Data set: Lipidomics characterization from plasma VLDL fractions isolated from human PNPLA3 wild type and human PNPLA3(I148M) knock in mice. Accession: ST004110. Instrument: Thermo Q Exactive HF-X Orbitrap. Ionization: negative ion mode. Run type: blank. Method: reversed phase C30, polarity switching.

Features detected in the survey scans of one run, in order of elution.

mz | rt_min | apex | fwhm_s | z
685.5908 | 22.88 | 9.9e4 | 5 | -
243.0606 | 22.88 | 7.9e4 | 3 | -
792.7913 | 22.90 | 1.6e5 | 40 | -
257.1256 | 22.90 | 1.5e5 | 11 | -
287.0697 | 22.90 | 1.3e5 | 15 | -
228.9054 | 22.90 | 8.6e4 | 6 | -
342.0536 | 22.90 | 7.7e4 | 7 | -
310.9313 | 22.91 | 1.8e5 | 4 | -
915.9502 | 22.91 | 1.7e5 | 86 | -
269.1402 | 22.91 | 1.5e5 | 52 | -
497.4213 | 22.91 | 1.5e5 | 29 | -
763.6055 | 22.91 | 1.4e5 | 20 | -
262.9897 | 22.91 | 1.3e5 | 16 | -
943.9811 | 22.92 | 1.6e5 | 85 | -
249.1500 | 22.92 | 1.6e5 | 7 | -
273.1208 | 22.92 | 1.4e5 | 8 | -
386.1301 | 22.92 | 1.2e5 | 6 | -
903.9137 | 22.92 | 1.2e5 | 10 | -
1028.0773 | 22.92 | 1.1e5 | 4 | -
524.5139 | 22.94 | 1.8e5 | 112 | -
525.4910 | 22.94 | 1.7e5 | 80 | -
225.8971 | 22.94 | 1.5e5 | 28 | -
314.1091 | 22.94 | 1.2e5 | 26 | -
365.1353 | 22.94 | 9.5e4 | 9 | -
375.1646 | 22.94 | 8.8e4 | 6 | -
508.8940 | 22.95 | 1.2e5 | 35 | -
201.1132 | 22.95 | 1.1e5 | 11 | -
764.7602 | 22.97 | 2.0e5 | 71 | -
514.9221 | 22.97 | 1.5e5 | 32 | -
986.0292 | 22.97 | 1.4e5 | 16 | -
609.5648 | 22.97 | 1.3e5 | 7 | -
456.4154 | 22.97 | 1.1e5 | 8 | -
877.8596 | 22.98 | 1.6e5 | 17 | -
976.9719 | 22.98 | 1.2e5 | 10 | -
400.1090 | 22.98 | 1.0e5 | 8 | -
794.7694 | 23.00 | 1.2e5 | 10 | -
358.0874 | 23.01 | 1.4e5 | 37 | -
237.0876 | 23.01 | 9.1e4 | 5 | -
249.1171 | 23.03 | 1.2e5 | 14 | -
401.3261 | 23.03 | 1.1e5 | 13 | -
301.5252 | 23.04 | 1.3e5 | 13 | -
1154.0374 | 23.06 | 1.6e5 | 57 | -
444.9742 | 23.06 | 1.3e5 | 10 | -
329.1586 | 23.06 | 1.2e5 | 23 | -
315.0820 | 23.06 | 1.2e5 | 10 | -
875.8812 | 23.06 | 1.1e5 | 10 | -
692.7024 | 23.07 | 2.0e5 | 95 | -
859.8871 | 23.07 | 2.0e5 | 70 | -
556.8714 | 23.07 | 1.3e5 | 14 | -
548.8834 | 23.07 | 1.2e5 | 5 | -
213.0992 | 23.07 | 1.1e5 | 17 | -
384.0840 | 23.07 | 1.1e5 | 6 | -
916.9535 | 23.07 | 9.6e4 | 11 | -
315.1431 | 23.07 | 9.5e4 | 8 | -
248.8284 | 23.08 | 1.5e5 | 98 | -
512.4776 | 23.08 | 1.5e5 | 16 | -
748.7648 | 23.08 | 1.5e5 | 12 | -
581.5549 | 23.08 | 1.3e5 | 12 | -
276.1041 | 23.08 | 1.3e5 | 16 | -
526.4748 | 23.08 | 1.2e5 | 9 | -
317.0970 | 23.08 | 1.2e5 | 5 | -
494.8531 | 23.08 | 1.1e5 | 14 | -
277.1447 | 23.08 | 9.1e4 | 9 | -
957.9973 | 23.10 | 1.8e5 | 21 | -
285.9678 | 23.10 | 1.6e5 | 14 | -
378.9189 | 23.10 | 1.3e5 | 4 | -
344.0911 | 23.10 | 1.2e5 | 9 | -
469.4271 | 23.10 | 1.2e5 | 16 | -
345.2637 | 23.10 | 1.1e5 | 13 | -
544.9679 | 23.11 | 1.1e5 | 9 | -
204.9403 | 23.11 | 9.9e4 | 8 | -
371.9016 | 23.13 | 1.9e5 | 17 | -
865.8493 | 23.13 | 1.6e5 | 18 | -
804.8271 | 23.13 | 1.5e5 | 24 | -
278.1111 | 23.13 | 1.4e5 | 29 | -
903.9130 | 23.13 | 1.3e5 | 9 | -
490.8588 | 23.14 | 1.4e5 | 13 | -
247.7948 | 23.14 | 1.3e5 | 73 | -
959.0017 | 23.14 | 1.2e5 | 12 | -
1172.9970 | 23.14 | 1.2e5 | 7 | -
1265.9821 | 23.16 | 1.7e5 | 12 | -
525.4911 | 23.16 | 1.6e5 | 96 | -
757.6488 | 23.16 | 1.4e5 | 57 | -
362.8763 | 23.16 | 1.3e5 | 11 | -
243.0605 | 23.16 | 8.6e4 | 4 | -
683.6459 | 23.17 | 1.5e5 | 9 | -
973.0170 | 23.17 | 1.4e5 | 14 | -
262.9898 | 23.17 | 1.3e5 | 7 | -
822.8008 | 23.19 | 1.7e5 | 21 | -
527.4447 | 23.19 | 1.4e5 | 54 | -
273.1208 | 23.19 | 1.4e5 | 11 | -
762.7809 | 23.19 | 1.4e5 | 8 | -
522.9114 | 23.19 | 1.3e5 | 14 | -
553.4830 | 23.19 | 1.3e5 | 11 | -
1766.9539 | 23.19 | 1.2e5 | 8 | -
369.3384 | 23.19 | 1.2e5 | 8 | -
212.9107 | 23.20 | 1.1e5 | 7 | -
744.5999 | 23.22 | 2.1e5 | 16 | -
384.0840 | 23.22 | 1.5e5 | 5 | -
566.5607 | 23.22 | 1.5e5 | 12 | -
292.0903 | 23.22 | 1.2e5 | 10 | -
507.8766 | 23.22 | 9.2e4 | 10 | -
1069.9438 | 23.23 | 1.9e5 | 19 | 1
761.6069 | 23.23 | 1.0e5 | 7 | -
845.8711 | 23.25 | 2.0e5 | 13 | 1
850.8313 | 23.25 | 1.3e5 | 10 | -
285.9678 | 23.25 | 1.3e5 | 6 | -
317.9658 | 23.26 | 1.7e5 | 59 | -
790.8124 | 23.26 | 1.5e5 | 42 | -
1000.0451 | 23.26 | 1.4e5 | 4 | -
542.8558 | 23.26 | 1.2e5 | 7 | -
874.9069 | 23.26 | 1.1e5 | 11 | -
540.8341 | 23.26 | 1.0e5 | 11 | -
330.9803 | 23.26 | 7.4e4 | 7 | -
975.9698 | 23.27 | 1.9e5 | 36 | -
1127.0084 | 23.27 | 1.5e5 | 7 | -
1666.9638 | 23.27 | 1.4e5 | 14 | -
227.0282 | 23.27 | 1.3e5 | 13 | -
229.0375 | 23.27 | 1.1e5 | 4 | -
848.8541 | 23.27 | 1.1e5 | 17 | -
227.1152 | 23.27 | 9.7e4 | 6 | -
249.2194 | 23.29 | 1.9e5 | 34 | -
249.2129 | 23.29 | 1.9e5 | 20 | -
832.8598 | 23.29 | 1.4e5 | 29 | -
588.8359 | 23.29 | 1.2e5 | 22 | -
412.3883 | 23.29 | 1.2e5 | 13 | -
401.3266 | 23.29 | 9.1e4 | 8 | -
766.7380 | 23.30 | 2.0e5 | 44 | -
838.9494 | 23.30 | 1.1e5 | 8 | -
339.2006 | 23.30 | 1.0e5 | 16 | -
1183.0710 | 23.32 | 1.6e5 | 23 | -
469.4274 | 23.32 | 1.1e5 | 11 | -
300.0818 | 23.32 | 1.0e5 | 12 | -
400.1094 | 23.32 | 8.4e4 | 10 | -
294.9520 | 23.33 | 1.3e5 | 6 | -
243.0605 | 23.33 | 9.7e4 | 7 | -
1098.9774 | 23.35 | 2.1e5 | 87 | -
384.9492 | 23.35 | 1.4e5 | 30 | -
344.0913 | 23.35 | 1.3e5 | 13 | -
430.9745 | 23.35 | 1.3e5 | 11 | -
237.0877 | 23.35 | 1.1e5 | 9 | -
544.9673 | 23.36 | 1.2e5 | 6 | -
893.8819 | 23.36 | 1.1e5 | 11 | -
204.9701 | 23.36 | 1.1e5 | 13 | -
553.5230 | 23.38 | 1.4e5 | 17 | -
932.9485 | 23.38 | 1.1e5 | 5 | -
313.0469 | 23.39 | 1.4e5 | 16 | -
507.8766 | 23.39 | 1.0e5 | 14 | -
375.1646 | 23.39 | 8.6e4 | 8 | -
837.8181 | 23.40 | 2.0e5 | 30 | -
355.0874 | 23.40 | 1.9e5 | 158 | -
273.1208 | 23.40 | 1.4e5 | 23 | -
727.6498 | 23.40 | 1.3e5 | 12 | -
486.9519 | 23.40 | 1.3e5 | 11 | -
317.2319 | 23.40 | 1.0e5 | 6 | -
732.6267 | 23.40 | 8.5e4 | 8 | -
287.0698 | 23.42 | 1.3e5 | 27 | -
276.1039 | 23.42 | 1.1e5 | 10 | -
594.9643 | 23.42 | 1.0e5 | 6 | -
642.6005 | 23.42 | 9.2e4 | 7 | -
820.8231 | 23.43 | 1.6e5 | 8 | -
317.0970 | 23.43 | 1.5e5 | 33 | -
278.1112 | 23.43 | 1.5e5 | 24 | -
818.8436 | 23.43 | 1.2e5 | 28 | -
794.6334 | 23.43 | 1.2e5 | 6 | -
239.1293 | 23.43 | 1.1e5 | 13 | -
608.6088 | 23.43 | 1.1e5 | 27 | -
229.9159 | 23.43 | 1.0e5 | 17 | -
1070.9434 | 23.45 | 1.4e5 | 3 | -
665.6484 | 23.45 | 1.2e5 | 6 | -
333.9387 | 23.45 | 1.1e5 | 4 | -
472.4077 | 23.46 | 1.9e5 | 70 | -
581.5338 | 23.46 | 1.9e5 | 37 | -
504.8780 | 23.46 | 1.5e5 | 23 | -
249.1194 | 23.46 | 1.4e5 | 23 | -
548.8835 | 23.46 | 1.4e5 | 10 | -
748.7657 | 23.46 | 1.3e5 | 4 | -
267.0106 | 23.46 | 1.2e5 | 10 | -
470.9728 | 23.46 | 7.8e4 | 10 | -
972.0134 | 23.48 | 1.6e5 | 69 | -
378.9189 | 23.48 | 1.4e5 | 13 | -
594.5925 | 23.48 | 1.2e5 | 9 | -
540.5097 | 23.48 | 1.2e5 | 4 | -
292.0905 | 23.48 | 1.1e5 | 10 | -
440.4198 | 23.49 | 2.1e5 | 150 | -
873.9026 | 23.49 | 2.0e5 | 93 | -
875.8817 | 23.49 | 1.7e5 | 25 | -
929.9664 | 23.49 | 1.6e5 | 52 | -
362.8765 | 23.49 | 1.4e5 | 9 | -
264.9345 | 23.49 | 1.3e5 | 8 | -
297.1536 | 23.49 | 1.0e5 | 10 | -
300.0819 | 23.49 | 9.4e4 | 17 | -
374.9072 | 23.51 | 1.9e5 | 122 | -
485.1626 | 23.51 | 1.3e5 | 23 | -
508.8944 | 23.51 | 1.3e5 | 40 | -
838.9502 | 23.51 | 1.2e5 | 5 | -
315.1035 | 23.51 | 1.1e5 | 11 | -
315.1427 | 23.51 | 1.0e5 | 6 | -
384.0841 | 23.52 | 1.6e5 | 15 | -
554.5055 | 23.52 | 1.6e5 | 10 | -
301.5257 | 23.52 | 1.2e5 | 28 | -
888.9220 | 23.53 | 1.4e5 | 25 | -
588.8360 | 23.53 | 1.2e5 | 20 | -
472.9119 | 23.53 | 9.3e4 | 17 | -
224.8889 | 23.55 | 2.2e5 | 26 | -
1365.9765 | 23.55 | 2.1e5 | 63 | -
763.6069 | 23.55 | 1.6e5 | 17 | -
720.7331 | 23.55 | 1.4e5 | 7 | -
822.7989 | 23.55 | 1.4e5 | 10 | -
244.1068 | 23.56 | 1.3e5 | 10 | -
303.1320 | 23.56 | 1.1e5 | 6 | -
494.9711 | 23.58 | 1.5e5 | 17 | -
229.0375 | 23.58 | 1.4e5 | 8 | -
1154.0373 | 23.58 | 1.3e5 | 4 | -
494.8534 | 23.58 | 1.1e5 | 19 | -
510.8829 | 23.58 | 1.1e5 | 6 | -
204.9702 | 23.58 | 1.1e5 | 9 | -
255.1098 | 23.58 | 1.1e5 | 8 | -
497.4215 | 23.59 | 1.6e5 | 57 | -
246.9776 | 23.59 | 1.3e5 | 8 | -
539.4679 | 23.59 | 1.3e5 | 6 | -
371.1688 | 23.59 | 1.1e5 | 7 | -
430.9749 | 23.59 | 1.1e5 | 5 | -
426.4044 | 23.59 | 1.0e5 | 5 | -
556.8721 | 23.61 | 1.7e5 | 25 | -
249.1499 | 23.61 | 1.6e5 | 26 | -
317.9657 | 23.61 | 1.3e5 | 16 | -
1128.0082 | 23.61 | 1.2e5 | 5 | -
279.1214 | 23.61 | 8.2e4 | 9 | -
472.9366 | 23.62 | 1.7e5 | 203 | -
367.9074 | 23.62 | 1.7e5 | 73 | -
553.5231 | 23.62 | 1.5e5 | 17 | -
429.1358 | 23.62 | 1.1e5 | 7 | -
580.5771 | 23.62 | 1.1e5 | 14 | -
204.9403 | 23.62 | 9.3e4 | 8 | -
456.4148 | 23.62 | 8.8e4 | 10 | -
710.6485 | 23.64 | 1.7e5 | 23 | -
581.5552 | 23.64 | 1.5e5 | 29 | -
838.9484 | 23.64 | 1.4e5 | 8 | -
522.9117 | 23.64 | 1.3e5 | 18 | -
315.1426 | 23.65 | 1.2e5 | 10 | -
378.9191 | 23.65 | 1.2e5 | 7 | -
386.1305 | 23.65 | 1.0e5 | 9 | -
441.3958 | 23.65 | 9.7e4 | 14 | -
456.8982 | 23.66 | 1.6e5 | 62 | -
973.0165 | 23.66 | 1.5e5 | 16 | -
315.0822 | 23.66 | 1.1e5 | 23 | -
470.9135 | 23.66 | 9.3e4 | 8 | -
284.9429 | 23.66 | 8.6e4 | 7 | -
986.0295 | 23.68 | 1.5e5 | 35 | -
202.9287 | 23.68 | 1.2e5 | 5 | -
399.9603 | 23.68 | 1.2e5 | 16 | -
444.9739 | 23.68 | 1.0e5 | 13 | -
526.4750 | 23.68 | 9.9e4 | 17 | -
685.5899 | 23.68 | 9.1e4 | 15 | -
1033.0361 | 23.68 | 9.0e4 | 7 | -
887.9188 | 23.69 | 1.6e5 | 25 | -
201.1495 | 23.69 | 1.3e5 | 6 | -
492.8563 | 23.71 | 2.0e5 | 17 | -
1666.9623 | 23.71 | 1.5e5 | 14 | -
467.9486 | 23.71 | 1.3e5 | 33 | -
201.1131 | 23.71 | 1.1e5 | 36 | -
249.1173 | 23.71 | 1.1e5 | 11 | -
819.8192 | 23.72 | 1.6e5 | 12 | -
282.0984 | 23.72 | 1.4e5 | 7 | -
200.9191 | 23.72 | 1.3e5 | 9 | -
249.1202 | 23.72 | 1.2e5 | 18 | -
609.5646 | 23.74 | 1.8e5 | 20 | -
249.2193 | 23.74 | 1.6e5 | 35 | -
748.6213 | 23.74 | 1.4e5 | 10 | -
257.1256 | 23.74 | 1.3e5 | 13 | -
460.8921 | 23.74 | 1.3e5 | 21 | -
822.8009 | 23.74 | 1.2e5 | 10 | -
1069.9434 | 23.75 | 1.8e5 | 20 | -
720.7339 | 23.75 | 1.4e5 | 23 | -
245.9892 | 23.75 | 1.4e5 | 6 | -
292.0904 | 23.75 | 1.2e5 | 6 | -
544.9672 | 23.75 | 1.2e5 | 12 | -
486.9520 | 23.75 | 9.9e4 | 10 | -
1011.8725 | 23.77 | 1.8e5 | 38 | -
439.8895 | 23.77 | 1.7e5 | 34 | -
313.0467 | 23.77 | 1.5e5 | 20 | -
594.5922 | 23.77 | 1.4e5 | 35 | -
1126.0048 | 23.77 | 1.3e5 | 8 | -
1000.0445 | 23.77 | 1.3e5 | 25 | -
301.5264 | 23.77 | 1.2e5 | 13 | -
975.9671 | 23.77 | 1.1e5 | 3 | -
1014.0607 | 23.77 | 1.0e5 | 8 | -
540.8342 | 23.77 | 8.7e4 | 8 | -
345.2641 | 23.77 | 8.0e4 | 13 | -
208.0727 | 23.77 | 7.7e4 | 6 | -
854.9622 | 23.78 | 1.5e5 | 36 | -
469.4267 | 23.78 | 1.4e5 | 40 | -
310.9314 | 23.78 | 1.3e5 | 10 | -
959.0009 | 23.78 | 1.1e5 | 14 | -
373.2952 | 23.78 | 1.0e5 | 4 | -
231.1102 | 23.80 | 1.9e5 | 111 | -
727.6500 | 23.80 | 1.1e5 | 22 | -
317.0968 | 23.81 | 1.5e5 | 7 | -
371.1690 | 23.81 | 1.4e5 | 10 | -
540.5094 | 23.81 | 1.3e5 | 17 | -
255.1102 | 23.81 | 1.2e5 | 6 | -
253.0894 | 23.81 | 1.2e5 | 10 | -
636.6397 | 23.81 | 9.8e4 | 5 | -
1155.0391 | 23.82 | 1.6e5 | 41 | -
552.5456 | 23.82 | 1.5e5 | 7 | -
412.3886 | 23.82 | 1.1e5 | 10 | -
957.9974 | 23.84 | 1.6e5 | 69 | -
386.1301 | 23.84 | 1.4e5 | 10 | -
269.1403 | 23.84 | 1.4e5 | 13 | -
761.6067 | 23.84 | 1.2e5 | 17 | -
266.9107 | 23.84 | 7.8e4 | 10 | -
584.8415 | 23.85 | 9.9e4 | 5 | -
243.0606 | 23.85 | 9.8e4 | 8 | -
402.9855 | 23.85 | 8.7e4 | 5 | -
514.9220 | 23.87 | 1.7e5 | 79 | -
512.4775 | 23.87 | 1.5e5 | 22 | -
287.0695 | 23.87 | 1.2e5 | 28 | -
444.9738 | 23.87 | 1.1e5 | 4 | -
394.9765 | 23.87 | 1.1e5 | 10 | -
776.7962 | 23.88 | 1.3e5 | 15 | -
378.9188 | 23.88 | 9.9e4 | 11 | -
249.2130 | 23.90 | 1.8e5 | 30 | -
458.8951 | 23.90 | 1.8e5 | 168 | -
664.6711 | 23.90 | 1.2e5 | 16 | -
300.0818 | 23.91 | 1.6e5 | 12 | -
285.9677 | 23.91 | 1.5e5 | 10 | -
715.6148 | 23.91 | 9.9e4 | 14 | -
225.8971 | 23.93 | 1.6e5 | 43 | -
229.0375 | 23.93 | 1.6e5 | 5 | -
315.1430 | 23.93 | 1.3e5 | 19 | -
553.4828 | 23.93 | 1.1e5 | 10 | -
1566.9668 | 23.94 | 1.7e5 | 23 | -
854.9626 | 23.94 | 1.2e5 | 17 | -
568.8913 | 23.94 | 1.1e5 | 10 | -
831.8558 | 23.95 | 1.9e5 | 125 | -
568.5409 | 23.95 | 1.6e5 | 89 | -
1004.0012 | 23.95 | 1.3e5 | 6 | -
229.1442 | 23.95 | 8.0e4 | 5 | -
850.8308 | 23.98 | 1.4e5 | 6 | -
490.9626 | 23.98 | 1.2e5 | 10 | -
201.1493 | 23.98 | 8.3e4 | 9 | -
241.0947 | 24.00 | 1.6e5 | 63 | -
580.5772 | 24.00 | 1.4e5 | 11 | -
1154.0378 | 24.00 | 1.4e5 | 26 | -
790.8122 | 24.00 | 1.2e5 | 18 | -
762.7807 | 24.00 | 1.1e5 | 13 | -
559.4420 | 24.00 | 9.6e4 | 5 | -
710.6482 | 24.01 | 1.7e5 | 19 | -
1012.8767 | 24.01 | 1.6e5 | 26 | -
893.8817 | 24.01 | 1.4e5 | 12 | -
427.1567 | 24.01 | 1.2e5 | 10 | -
292.0903 | 24.01 | 1.0e5 | 9 | -
246.9776 | 24.03 | 1.4e5 | 23 | -
683.6479 | 24.03 | 1.4e5 | 6 | -
1070.9467 | 24.03 | 1.3e5 | 27 | -
247.0942 | 24.03 | 1.3e5 | 19 | -
973.0159 | 24.03 | 1.2e5 | 7 | -
736.7289 | 24.04 | 1.6e5 | 17 | -
865.8496 | 24.04 | 1.6e5 | 19 | -
426.4044 | 24.04 | 1.4e5 | 31 | -
763.6066 | 24.04 | 1.4e5 | 21 | -
526.4751 | 24.04 | 1.4e5 | 10 | -
877.8608 | 24.04 | 1.3e5 | 22 | -
522.9105 | 24.04 | 1.1e5 | 10 | -
1000.0445 | 24.06 | 1.4e5 | 10 | -
822.8003 | 24.06 | 1.4e5 | 12 | -
394.9764 | 24.06 | 1.2e5 | 11 | -
902.9385 | 24.06 | 1.0e5 | 8 | -
534.8677 | 24.07 | 1.1e5 | 5 | -
430.9743 | 24.07 | 1.0e5 | 7 | -
317.2323 | 24.07 | 9.1e4 | 7 | -
948.9418 | 24.08 | 2.0e5 | 63 | -
943.9808 | 24.08 | 1.6e5 | 13 | 1
250.9645 | 24.08 | 1.5e5 | 63 | -
540.5093 | 24.08 | 1.5e5 | 81 | -
201.1131 | 24.08 | 1.3e5 | 8 | -
249.1172 | 24.08 | 1.3e5 | 31 | -
386.1301 | 24.08 | 1.3e5 | 8 | -
757.6489 | 24.08 | 1.2e5 | 32 | -
680.6660 | 24.10 | 1.8e5 | 76 | -
1069.9431 | 24.10 | 1.8e5 | 17 | -
249.1205 | 24.10 | 1.4e5 | 23 | -
250.1603 | 24.10 | 1.3e5 | 56 | -
512.4778 | 24.10 | 1.3e5 | 25 | -
314.1092 | 24.10 | 1.3e5 | 23 | -
764.7608 | 24.10 | 1.2e5 | 26 | -
637.5967 | 24.10 | 1.2e5 | 5 | -
439.8892 | 24.11 | 1.3e5 | 12 | -
467.9488 | 24.11 | 1.1e5 | 10 | -
282.0984 | 24.11 | 1.0e5 | 14 | -
401.3269 | 24.11 | 9.0e4 | 8 | -
346.9982 | 24.11 | 8.7e4 | 10 | -
511.4366 | 24.11 | 8.7e4 | 10 | -
538.5296 | 24.13 | 1.9e5 | 101 | -
859.8871 | 24.13 | 1.8e5 | 65 | -
527.4446 | 24.13 | 1.5e5 | 13 | -
317.9658 | 24.13 | 1.4e5 | 29 | -
622.6235 | 24.13 | 1.2e5 | 20 | -
761.6068 | 24.13 | 1.1e5 | 6 | -
